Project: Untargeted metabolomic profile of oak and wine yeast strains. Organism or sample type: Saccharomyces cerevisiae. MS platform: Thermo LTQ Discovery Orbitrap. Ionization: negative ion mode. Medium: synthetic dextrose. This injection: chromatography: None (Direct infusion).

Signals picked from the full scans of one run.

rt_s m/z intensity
33 656.253 3.3e5
33 163.991 8.8e4
33 164.063 7.9e4
33 163.959 4.9e4
33 128.035 3.6e4
33 131.035 3.4e4
33 81.653 2.9e4
34 656.058 2.8e5
34 656.140 2.6e5
34 485.919 3.9e4
34 656.166 2.2e5
34 326.623 2.0e5
35 655.637 1.3e5
35 163.983 1.0e5
35 72.891 8.8e4
35 656.047 3.4e5
35 655.913 3.0e5
35 72.905 4.8e4
36 655.473 1.7e5
36 656.448 5.6e4
36 656.376 1.4e5
36 164.066 6.4e4
37 655.458 2.6e5
37 655.415 2.0e5
37 163.888 9.8e4
37 72.842 5.0e4
37 72.843 5.0e4
37 221.103 4.5e4
37 419.483 3.9e4
37 655.660 4.9e5
37 163.925 7.7e4
37 655.307 6.7e4
37 699.727 4.0e4
38 656.112 3.8e5
38 164.023 1.1e5
38 326.633 1.0e5
38 655.848 3.9e5
38 656.150 3.3e5
38 655.933 3.2e5
38 656.188 2.1e5
39 656.202 3.4e5
39 655.984 2.6e5
39 72.871 6.1e4
39 655.779 4.2e5
39 655.621 2.3e5
39 163.905 8.1e4
39 163.982 7.3e4
39 72.829 2.8e4
39 81.651 2.4e4
40 195.556 5.7e4
40 655.792 2.7e5
40 326.602 2.1e5
41 656.487 1.2e5
41 72.919 7.2e4
41 326.592 6.9e4
41 655.645 4.0e5
41 655.505 2.9e5
41 655.220 4.5e4
41 356.999 2.8e4
41 655.958 5.8e5
41 164.005 1.4e5
41 163.940 7.7e4
41 163.975 6.5e4
41 196.294 2.7e4
42 72.903 7.1e4
42 655.904 3.8e5
42 655.285 4.4e4
